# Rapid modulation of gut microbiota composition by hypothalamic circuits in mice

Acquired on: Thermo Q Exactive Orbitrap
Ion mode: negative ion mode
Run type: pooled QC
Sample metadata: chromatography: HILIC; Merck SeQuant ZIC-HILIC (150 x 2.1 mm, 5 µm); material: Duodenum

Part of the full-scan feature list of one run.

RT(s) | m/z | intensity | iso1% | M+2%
432 | 114.9911 | 5.5e4 | - | -
432 | 140.0366 | 5.3e4 | - | -
432 | 91.0230 | 4.7e4 | - | -
432 | 191.9949 | 4.0e4 | - | -
436 | 178.8163 | 6.9e5 | - | -
436 | 834.5290 | 3.7e5 | - | -
436 | 176.8183 | 3.6e5 | - | -
436 | 182.9826 | 2.9e5 | - | -
436 | 180.8139 | 2.8e5 | - | -
436 | 129.0570 | 1.5e5 | - | -
436 | 78.9169 | 1.3e5 | - | -
436 | 80.9155 | 1.3e5 | - | -
436 | 144.9930 | 9.2e4 | - | -
436 | 124.9562 | 8.2e4 | - | -
436 | 156.0676 | 5.4e4 | - | -
436 | 183.0556 | 5.0e4 | - | -
436 | 127.9407 | 4.1e4 | - | -
436 | 194.1044 | 3.5e4 | - | -
436 | 120.9026 | 3.2e4 | - | -
436 | 175.0731 | 2.7e4 | - | -
439 | 254.9511 | 7.2e5 | - | -
439 | 256.9490 | 6.8e5 | - | -
439 | 199.9975 | 6.8e5 | - | -
439 | 126.9236 | 6.5e5 | - | -
439 | 124.9256 | 5.5e5 | - | -
439 | 187.0386 | 4.1e5 | - | -
439 | 66.0097 | 2.6e5 | - | -
439 | 214.0575 | 2.5e5 | - | -
439 | 189.0359 | 1.5e5 | - | -
439 | 287.6113 | 1.1e5 | - | -
439 | 418.0269 | 9.4e4 | - | -
439 | 118.9054 | 8.0e4 | - | -
439 | 812.5426 | 7.5e4 | - | -
439 | 113.0006 | 7.2e4 | - | -
439 | 137.0256 | 5.8e4 | - | -
439 | 84.9912 | 4.1e4 | - | -
439 | 156.0033 | 4.0e4 | - | -
439 | 134.0373 | 3.3e4 | - | -
442 | 303.0501 | 7.8e5 | - | -
442 | 331.0342 | 2.6e5 | - | -
442 | 139.0082 | 2.6e5 | - | -
442 | 241.9801 | 2.5e5 | - | -
442 | 328.2244 | 2.0e5 | - | -
442 | 152.9874 | 1.9e5 | - | -
442 | 177.0415 | 6.0e4 | - | -
442 | 168.9822 | 5.6e4 | - | -
442 | 325.1844 | 4.0e4 | - | -
442 | 163.0161 | 3.2e4 | - | -
445 | 330.0692 | 7.9e5 | - | -
445 | 305.0470 | 2.8e5 | - | -
445 | 210.0447 | 1.7e5 | - | -
445 | 279.2329 | 1.2e5 | - | -
445 | 592.3632 | 7.7e4 | - | -
445 | 118.0061 | 7.5e4 | - | -
445 | 131.0726 | 6.7e4 | - | -
445 | 280.2364 | 4.0e4 | - | -
445 | 255.2330 | 3.6e4 | - | -
449 | 266.0880 | 6.9e5 | - | -
449 | 503.1778 | 5.2e5 | - | -
449 | 375.0604 | 4.9e5 | - | -
449 | 80.9656 | 4.8e5 | - | -
449 | 71.0139 | 4.7e5 | - | -
449 | 149.0465 | 3.9e5 | - | -
449 | 261.0073 | 3.9e5 | - | -
449 | 82.9724 | 3.3e5 | - | -
449 | 73.0296 | 1.8e5 | - | -
449 | 172.0263 | 1.7e5 | - | -
449 | 220.0830 | 1.6e5 | - | -
449 | 205.0358 | 1.4e5 | - | -
449 | 160.0449 | 1.4e5 | - | -
449 | 172.0990 | 1.4e5 | - | -
449 | 399.2757 | 1.4e5 | - | -
449 | 146.0470 | 1.3e5 | - | -
449 | 126.9063 | 1.2e5 | - | -
449 | 197.0132 | 1.1e5 | - | -
449 | 161.0104 | 1.1e5 | - | -
449 | 138.0209 | 8.9e4 | - | -
449 | 160.0627 | 8.5e4 | - | -
449 | 222.0271 | 7.9e4 | - | -
449 | 138.0321 | 7.6e4 | - | -
449 | 109.0420 | 6.9e4 | - | -
449 | 187.0986 | 6.7e4 | - | -
449 | 237.0085 | 6.4e4 | - | -
449 | 325.2386 | 6.1e4 | - | -
449 | 281.2486 | 5.4e4 | - | -
449 | 196.0553 | 5.3e4 | - | -
449 | 88.0046 | 5.1e4 | - | -
449 | 182.0468 | 5.0e4 | - | -
449 | 194.0830 | 4.9e4 | - | -
449 | 159.0317 | 4.1e4 | - | -
449 | 171.0673 | 3.8e4 | - | -
449 | 173.0471 | 2.9e4 | - | -
452 | 154.9998 | 5.1e5 | - | -
452 | 325.1075 | 4.4e5 | - | -
452 | 256.0594 | 3.8e5 | - | -
452 | 207.9948 | 2.2e5 | - | -
452 | 182.9977 | 2.2e5 | - | -
452 | 83.0256 | 2.2e5 | - | -
452 | 213.0075 | 1.6e5 | - | -
452 | 103.0048 | 1.6e5 | - | -
